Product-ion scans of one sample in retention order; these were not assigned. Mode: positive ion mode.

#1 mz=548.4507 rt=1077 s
184.1829 | 4
281.3129 | 11
282.3266 | 4
436.4935 | 100
437.4881 | 41
462.5576 | 4
463.5574 | 3
531.5776 | 2
540.5175 | 4

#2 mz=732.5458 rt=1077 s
97.1011 | 5
99.1170 | 3
111.1167 | 4
113.1325 | 2
117.0909 | 15
131.0701 | 5
133.0858 | 100
169.1944 | 2
175.0961 | 3
177.1118 | 27
184.0730 | 65
221.1376 | 3
257.2470 | 3

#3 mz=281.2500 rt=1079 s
111.1086 | 22
113.1054 | 20
121.1395 | 24
123.1409 | 50
137.1138 | 53
139.1647 | 20
153.1602 | 20
155.1487 | 28
177.1968 | 10
179.2033 | 34
181.2148 | 41
182.1507 | 35
183.2357 | 29
195.1945 | 12
206.2041 | 16
207.2421 | 60
223.2725 | 100
224.2802 | 37
246.2032 | 17
249.2907 | 17

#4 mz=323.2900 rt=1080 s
123.1538 | 13
127.1034 | 4
139.1725 | 3
149.1428 | 7
151.1712 | 4
163.1866 | 7
193.2151 | 3
201.1863 | 10
209.1922 | 12
210.1972 | 13
221.1589 | 4
223.2006 | 3
235.2447 | 3
239.2543 | 4
249.2909 | 3
265.2777 | 7
267.1633 | 6
287.3409 | 31
294.3279 | 3
305.3474 | 100
306.2744 | 2
321.7402 | 3

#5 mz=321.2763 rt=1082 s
149.0941 | 3
195.2080 | 2
209.2628 | 100
237.2380 | 3

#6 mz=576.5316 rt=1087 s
140.1433 | 26
233.1531 | 1
325.2710 | 3
352.2817 | 5
437.3954 | 9
463.4177 | 1
464.4065 | 31
576.5323 | 100

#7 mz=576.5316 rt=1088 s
140.1425 | 2
325.3490 | 4
352.3953 | 9
430.3551 | 6
437.5339 | 21
464.5349 | 100
558.5470 | 3
559.5380 | 3

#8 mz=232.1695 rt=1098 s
86.0994 | 5
93.9068 | 5
135.1097 | 67
136.0027 | 17
147.1397 | 57
148.1606 | 7
150.1922 | 8
150.8117 | 31
159.0805 | 23
161.1966 | 63
164.8860 | 14
175.0637 | 100
177.9836 | 25
181.9149 | 12
188.0054 | 11
211.2432 | 10
218.1636 | 7
226.7458 | 7

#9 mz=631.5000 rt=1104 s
433.4966 | 23
459.5468 | 2
463.5531 | 3
492.6580 | 2
518.6567 | 10
519.6337 | 100
531.8738 | 3
545.6728 | 76
558.6712 | 7
559.6800 | 4
575.6586 | 5
601.7405 | 3
613.6749 | 4
616.7197 | 6

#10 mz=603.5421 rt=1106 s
140.1433 | 100
240.1564 | 14
266.1721 | 2
352.2816 | 8
379.2923 | 12
464.4066 | 8
491.4177 | 17
603.5431 | 20

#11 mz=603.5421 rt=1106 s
352.3834 | 4
379.4230 | 18
464.5585 | 21
490.8055 | 4
491.5968 | 100
492.5205 | 3
585.5137 | 3

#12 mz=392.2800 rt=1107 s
291.2892 | 11
308.3430 | 3
333.4082 | 2
375.3928 | 100
376.0566 | 6

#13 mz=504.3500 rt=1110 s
255.3015 | 13
459.4237 | 6
486.5586 | 7
487.5089 | 4
495.9979 | 100
497.0598 | 2

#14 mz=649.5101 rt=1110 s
403.3770 | 7
433.4404 | 12
434.5161 | 4
451.4041 | 4
472.5267 | 4
478.5713 | 4
479.5851 | 4
489.5983 | 4
496.5594 | 4
519.5241 | 19
536.6147 | 14
537.5547 | 94
545.6065 | 28
546.6406 | 17
563.5908 | 11
593.5113 | 4
601.6577 | 12
602.6654 | 9
616.6841 | 8
619.7484 | 4
631.6833 | 100
632.6531 | 43

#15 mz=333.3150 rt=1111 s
123.1241 | 12
125.1621 | 3
137.1259 | 8
139.1425 | 3
149.1610 | 13
181.2141 | 3
192.0216 | 2
193.2367 | 17
194.1270 | 2
212.2156 | 3
245.2493 | 3
259.3113 | 6
277.2971 | 12
298.3172 | 2
301.9500 | 2
314.1232 | 2
315.3891 | 100
316.2176 | 19

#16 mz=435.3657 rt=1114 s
323.3757 | 100
324.0874 | 7
377.3472 | 2
379.3439 | 24
417.4601 | 13

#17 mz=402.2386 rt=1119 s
149.1495 | 5
273.3197 | 5
318.2894 | 100
325.3263 | 5
328.2807 | 5
343.3691 | 9
345.6756 | 20
346.3844 | 7
357.3833 | 43
365.4416 | 13
366.4407 | 11
367.4169 | 12
373.6780 | 6
384.4152 | 68
385.3967 | 25
387.0560 | 5

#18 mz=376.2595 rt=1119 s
291.2450 | 8
292.2385 | 34
293.2814 | 22
302.2964 | 11
316.3232 | 9
318.3413 | 8
319.3474 | 4
320.3582 | 10
330.3792 | 7
341.4110 | 5
344.3966 | 4
348.3721 | 5
357.4357 | 16
358.4086 | 100
359.3742 | 16

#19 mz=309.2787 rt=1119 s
95.0855 | 37
97.1011 | 18
109.1011 | 100
111.1167 | 17
119.0489 | 27
119.0853 | 12
121.1010 | 17
123.1167 | 65
135.1164 | 12
137.0958 | 12
137.1322 | 30
149.0594 | 30
149.1320 | 29
151.1479 | 40
163.1478 | 17
165.1633 | 14
177.1635 | 14
251.2364 | 21
253.1423 | 12
267.2680 | 19
291.2672 | 28
309.2755 | 58

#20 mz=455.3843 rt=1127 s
164.1502 | 3
165.2159 | 3
255.1413 | 3
265.3034 | 4
267.3373 | 8
283.3116 | 4
293.2858 | 3
311.3242 | 6
323.3964 | 18
353.3947 | 7
355.3787 | 3
363.4272 | 3
371.4050 | 5
381.4713 | 22
392.4003 | 10
395.4646 | 47
399.4683 | 17
409.4548 | 17
410.4755 | 51
427.4799 | 6
437.4987 | 100
438.4910 | 45

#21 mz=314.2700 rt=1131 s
177.9177 | 27
185.1604 | 18
226.2674 | 20
230.2263 | 62
232.1845 | 14
246.0940 | 14
254.2391 | 100
287.3310 | 62
310.2808 | 14

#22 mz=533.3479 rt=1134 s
255.2717 | 6
377.4525 | 8
393.4268 | 11
403.4597 | 8
420.5125 | 9
436.8344 | 12
443.6706 | 6
445.4711 | 9
447.6957 | 6
457.5443 | 7
470.7668 | 11
471.6534 | 6
487.7699 | 7
488.5612 | 9
489.3345 | 6
497.5051 | 13
498.8604 | 9
501.6049 | 15
508.0453 | 6
514.6567 | 19
515.5720 | 100
516.5049 | 23

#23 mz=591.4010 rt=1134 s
116.9585 | 16
133.0858 | 31
134.0887 | 18
140.1434 | 100
195.8499 | 16
272.8904 | 14
272.9007 | 14
278.9850 | 17
333.7136 | 15
359.7133 | 16
374.4047 | 15
478.4252 | 59
479.3470 | 34
479.4037 | 17
526.4258 | 16

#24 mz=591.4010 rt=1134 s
478.5519 | 20
479.5191 | 12
531.5400 | 4
533.4882 | 100
535.3828 | 4
546.6041 | 3
559.5272 | 2
572.7215 | 2
573.5721 | 8
574.5755 | 11

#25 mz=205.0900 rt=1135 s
119.1092 | 4
133.0700 | 3
149.1178 | 100
159.8654 | 12
164.0771 | 7
164.9074 | 3
187.1722 | 34
202.2366 | 5

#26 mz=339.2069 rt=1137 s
95.0064 | 39
125.0556 | 24
139.1008 | 45
149.1830 | 100
193.9416 | 21
205.2567 | 22
237.2431 | 43
251.2769 | 27
296.7199 | 48
307.3453 | 52

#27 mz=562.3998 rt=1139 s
418.4452 | 7
432.7697 | 4
444.8713 | 4
475.3545 | 5
476.6810 | 4
491.6854 | 3
495.7682 | 7
498.8251 | 3
502.5524 | 4
506.4115 | 6
516.6886 | 5
517.6113 | 14
526.9014 | 4
527.6322 | 5
530.6171 | 4
532.4553 | 4
534.6744 | 3
543.6650 | 14
544.6275 | 67
545.6423 | 34
553.5885 | 100
554.7198 | 4

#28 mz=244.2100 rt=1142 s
111.0235 | 28
123.1625 | 81
137.9235 | 37
142.0030 | 25
145.9220 | 39
163.1404 | 22
167.2043 | 22
178.0503 | 22
199.1818 | 69
202.2545 | 100
210.7777 | 15
230.2796 | 20

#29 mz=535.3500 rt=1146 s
103.9983 | 20
133.0873 | 26
147.1202 | 18
149.0593 | 22
184.0735 | 30
199.1325 | 100
207.2051 | 22
314.7056 | 17
363.1703 | 41
423.3354 | 23
454.1935 | 17
476.8703 | 54

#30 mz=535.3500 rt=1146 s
199.2009 | 5
215.1949 | 4
327.0949 | 3
350.9666 | 4
395.2479 | 5
422.4460 | 5
423.4380 | 20
438.7867 | 6
447.1852 | 5
461.4960 | 4
472.4432 | 3
475.3739 | 100
476.4418 | 15
477.4938 | 10
479.3149 | 6
489.4133 | 5
490.5985 | 10
503.5813 | 5
516.5916 | 4
517.5167 | 30
518.4592 | 4
526.9163 | 3

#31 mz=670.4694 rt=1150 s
195.0420 | 58
196.1380 | 86
317.2506 | 6
531.6102 | 5
557.6266 | 13
558.5806 | 11
568.5468 | 5
596.7032 | 8
607.6551 | 11
610.0712 | 6
610.8879 | 6
611.5856 | 10
612.5722 | 4
613.6716 | 5
614.5587 | 10
615.4521 | 6
622.5219 | 9
625.6472 | 10
635.6147 | 8
652.5914 | 37
653.5554 | 100
659.2651 | 11

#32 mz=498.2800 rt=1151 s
309.1223 | 1
385.1542 | 1
386.1595 | 1
441.2160 | 29
442.2192 | 19
498.2817 | 100

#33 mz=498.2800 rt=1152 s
184.1254 | 8
185.1167 | 3
186.0928 | 2
435.5093 | 3
441.3481 | 100
442.3501 | 51
453.4346 | 3
479.5028 | 8
480.4657 | 11

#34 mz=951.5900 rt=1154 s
251.0461 | 5
307.1090 | 26
308.1122 | 16
309.1158 | 5
363.1714 | 100
364.1751 | 94
365.1777 | 35
419.2330 | 21
420.2375 | 28
421.2393 | 11
476.3041 | 3
519.2603 | 2
951.5840 | 4

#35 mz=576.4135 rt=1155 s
391.4562 | 17
421.4911 | 12
436.4873 | 20
463.5238 | 38
464.5114 | 100
475.2930 | 7
476.5154 | 10
477.4923 | 18
489.5989 | 9
490.6506 | 5
495.5191 | 4
502.5448 | 7
513.6039 | 9
517.6191 | 8
518.5981 | 12
520.5822 | 7
530.6450 | 5
531.5876 | 10
548.5895 | 44
557.6262 | 9
558.5794 | 58
559.6000 | 43

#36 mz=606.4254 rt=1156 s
184.1045 | 44
353.4032 | 13
381.4586 | 10
465.5540 | 36
478.5199 | 26
493.5535 | 88
526.6642 | 13
527.6743 | 11
531.5294 | 13
543.6067 | 19
548.5961 | 25
550.5480 | 31
551.4408 | 15
561.6969 | 29
571.6177 | 12
574.7057 | 16
576.6320 | 11
577.7933 | 11
588.4990 | 100
589.6352 | 78
594.7216 | 17
597.6603 | 13

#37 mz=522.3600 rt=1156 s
140.1432 | 11
184.0734 | 11
199.0492 | 5
255.1934 | 14
308.1118 | 16
309.1104 | 9
363.1749 | 16
363.2293 | 5
364.1747 | 69
365.1783 | 75
368.2738 | 11
368.3184 | 8
409.3177 | 45
410.3199 | 100
420.2437 | 9
421.2410 | 28
427.2142 | 5
461.2096 | 7
468.0225 | 5

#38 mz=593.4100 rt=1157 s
255.3118 | 2
480.5036 | 16
481.5362 | 11
517.6940 | 3
519.6824 | 5
522.7303 | 2
529.5406 | 2
530.4744 | 2
533.6241 | 9
534.5464 | 19
535.5661 | 100
536.6479 | 3
537.5052 | 13
547.8277 | 2
548.6275 | 3
550.5829 | 2
557.6998 | 2
561.5790 | 6
575.5745 | 31
576.6345 | 3
581.9847 | 4
584.9963 | 7

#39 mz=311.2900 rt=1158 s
109.1364 | 100
135.0499 | 21
143.1813 | 4
166.0409 | 4
198.9534 | 4
212.1713 | 4
233.2961 | 60
234.0039 | 5
268.7443 | 5
276.2310 | 11

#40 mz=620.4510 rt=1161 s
184.0996 | 14
492.5513 | 7
507.6155 | 14
508.5794 | 85
522.6197 | 20
535.1935 | 31
543.8640 | 10
544.7474 | 7
557.5410 | 9
560.6302 | 20
561.6748 | 11
562.6300 | 17
564.3298 | 19
565.4239 | 100
574.9171 | 10
575.6419 | 20
584.5975 | 8
585.5211 | 7
588.6726 | 8
602.6354 | 98
603.6136 | 40
609.0386 | 14

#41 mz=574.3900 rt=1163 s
100.1122 | 100
140.1434 | 3
184.0733 | 25
277.2162 | 4
363.1721 | 2
462.3820 | 2
574.3915 | 3

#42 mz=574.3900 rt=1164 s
184.1158 | 13
389.3738 | 2
419.3846 | 3
423.4610 | 4
435.5094 | 18
461.5239 | 6
462.5113 | 30
475.4247 | 100
476.3210 | 3
501.5367 | 4
513.3955 | 8
514.4069 | 8
517.3878 | 11
518.4276 | 8
529.4276 | 3
539.5852 | 3
555.6371 | 4
556.6110 | 12
557.5627 | 45
558.5501 | 4

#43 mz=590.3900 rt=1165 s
358.3279 | 41
376.3526 | 10
403.2094 | 5
450.5524 | 61
475.5301 | 5
476.5742 | 30
477.5780 | 98
478.5002 | 62
488.4619 | 87
489.4303 | 5
506.5773 | 28
527.5936 | 5
530.5941 | 5
532.5484 | 11
534.4059 | 9
545.4786 | 11
549.4534 | 6
554.5762 | 5
555.5162 | 6
571.8345 | 8
572.6575 | 62
573.5677 | 100

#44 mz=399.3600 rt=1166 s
149.1341 | 3
199.9013 | 3
233.2720 | 4
245.2098 | 4
249.2413 | 3
255.2643 | 16
283.3219 | 3
289.3393 | 3
299.2905 | 100
300.1462 | 6
301.7174 | 4
315.3412 | 5
318.0743 | 4
327.4023 | 3
337.6791 | 3
339.3040 | 12
340.0553 | 4
343.3383 | 11
352.7182 | 6
355.3807 | 3
381.4536 | 90

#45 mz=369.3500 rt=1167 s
138.1277 | 7
149.0537 | 5
156.1446 | 5
183.2197 | 5
197.2278 | 13
215.2044 | 3
229.2698 | 6
243.2586 | 5
256.2242 | 3
280.7121 | 2
287.1966 | 6
295.3515 | 4
309.3533 | 46
310.2781 | 4
313.2650 | 18
321.3850 | 3
323.4012 | 10
327.3459 | 23
337.3502 | 4
350.7194 | 8
351.4199 | 100
352.4249 | 24

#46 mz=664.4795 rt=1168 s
124.8957 | 4
135.1737 | 4
157.0510 | 4
184.0733 | 29
211.1031 | 4
239.9565 | 4
316.8481 | 4
349.6873 | 4
440.2135 | 9
440.2504 | 8
495.2654 | 42
496.2686 | 100
499.4748 | 4
509.3544 | 5
551.3194 | 15
552.3287 | 98
562.3567 | 5
579.3583 | 5
580.3691 | 21
608.3936 | 30
637.1031 | 4
646.4115 | 5

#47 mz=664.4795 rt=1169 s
492.6882 | 3
509.5397 | 4
534.5921 | 3
550.6011 | 4
551.5550 | 19
552.5458 | 32
562.5435 | 2
580.6722 | 2
601.5005 | 2
604.4609 | 3
605.5112 | 5
606.5695 | 35
607.6234 | 16
608.5978 | 100
609.3316 | 4
629.4755 | 3
645.8514 | 4
646.6921 | 17
647.6561 | 5

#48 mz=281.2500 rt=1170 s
95.1144 | 34
123.1371 | 67
125.1505 | 26
139.0815 | 25
151.1668 | 37
153.1806 | 36
155.1073 | 47
163.1194 | 19
203.1903 | 25
223.2362 | 100

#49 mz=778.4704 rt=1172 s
97.0648 | 4
115.0753 | 100
157.0859 | 3
189.0935 | 3
229.1430 | 2
231.1043 | 3

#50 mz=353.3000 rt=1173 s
109.0974 | 5
128.0776 | 12
137.0704 | 4
149.1474 | 14
151.1974 | 15
165.2125 | 13
189.2274 | 9
197.2298 | 5
203.2399 | 32
211.2615 | 10
223.2250 | 5
225.2839 | 7
231.2469 | 100
240.2895 | 27
241.2852 | 10
251.2982 | 5
279.3262 | 8
297.3255 | 16
307.3804 | 11
311.3719 | 7
325.3712 | 8
334.6913 | 12

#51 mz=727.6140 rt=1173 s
140.1433 | 100
255.2314 | 45
256.2349 | 26
322.2345 | 6
476.3570 | 7
573.4966 | 3
588.4824 | 7
615.4939 | 2
727.6190 | 12

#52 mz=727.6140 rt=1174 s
253.2547 | 2
255.2810 | 27
256.2831 | 13
476.4909 | 19
573.8059 | 3
588.6354 | 98
589.6520 | 4
614.6359 | 3
615.6489 | 51
670.9789 | 2
709.6732 | 34
710.6447 | 100
711.3788 | 4

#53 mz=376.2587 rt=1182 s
209.1942 | 5
210.2667 | 5
249.2550 | 7
277.3100 | 5
278.3125 | 5
292.3368 | 7
293.2527 | 32
302.3319 | 17
303.3423 | 8
318.3374 | 8
331.3432 | 9
340.4230 | 14
341.3576 | 5
357.3936 | 12
358.3711 | 100
359.3529 | 20

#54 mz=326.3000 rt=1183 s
154.1503 | 37
167.1589 | 8
172.2119 | 7
184.2085 | 7
193.2385 | 10
196.0665 | 10
228.2726 | 33
228.8785 | 14
256.1675 | 9
270.3306 | 91
285.7469 | 6
299.3292 | 100
300.1484 | 12

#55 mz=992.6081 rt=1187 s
104.1070 | 58
105.1102 | 8
124.9998 | 3
184.0731 | 100
185.0768 | 11
258.1092 | 2
313.2735 | 2
478.3292 | 6
479.3319 | 6
496.3386 | 14
497.3424 | 15

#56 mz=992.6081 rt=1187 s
478.4993 | 13
479.4712 | 14
496.5102 | 100
497.4867 | 92
498.4728 | 4
510.5035 | 7
511.5814 | 7
518.5145 | 9
599.5846 | 31
600.6039 | 35
933.9216 | 2
975.0176 | 3

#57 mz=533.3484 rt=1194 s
165.2015 | 8
269.9376 | 11
315.8482 | 10
329.3768 | 16
331.3954 | 12
344.1195 | 8
394.0124 | 9
399.3650 | 9
420.4781 | 17
421.6707 | 39
422.7382 | 13
451.6758 | 10
470.9020 | 24
475.3155 | 10
476.4017 | 33
477.5335 | 75
498.5088 | 13
501.5573 | 8
515.6711 | 100
516.6745 | 28
517.5351 | 10
525.1211 | 16

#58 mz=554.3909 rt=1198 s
255.3053 | 3
314.3005 | 3
473.4619 | 2
480.6862 | 2
481.4046 | 5
491.5588 | 11
496.4858 | 100
497.4000 | 3
498.4475 | 6
508.5672 | 2
509.5234 | 10
511.4512 | 2
519.5953 | 3
535.7003 | 2
536.5877 | 10
537.5930 | 45

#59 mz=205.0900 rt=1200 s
85.9573 | 2
105.1221 | 5
145.0709 | 5
148.1908 | 5
149.1392 | 100
163.1891 | 56
164.1004 | 12

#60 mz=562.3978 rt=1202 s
407.4697 | 12
426.4523 | 23
449.5364 | 26
457.4855 | 15
474.7496 | 14
475.6579 | 19
481.5089 | 16
489.4463 | 23
498.9314 | 22
499.5763 | 14
503.5093 | 33
504.5761 | 34
516.6957 | 13
517.4486 | 26
526.6346 | 14
527.6761 | 17
543.7062 | 29
544.5796 | 100
545.7101 | 54
547.6317 | 18
550.9622 | 16
553.8925 | 13

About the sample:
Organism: Homo sapiens
Mass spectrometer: LTQ Orbitrap Velos
Treatment: icMERS-CoV infection
Method: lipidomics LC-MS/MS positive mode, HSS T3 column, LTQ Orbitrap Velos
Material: primary human airway epithelial cells
Time: 24 h
Title: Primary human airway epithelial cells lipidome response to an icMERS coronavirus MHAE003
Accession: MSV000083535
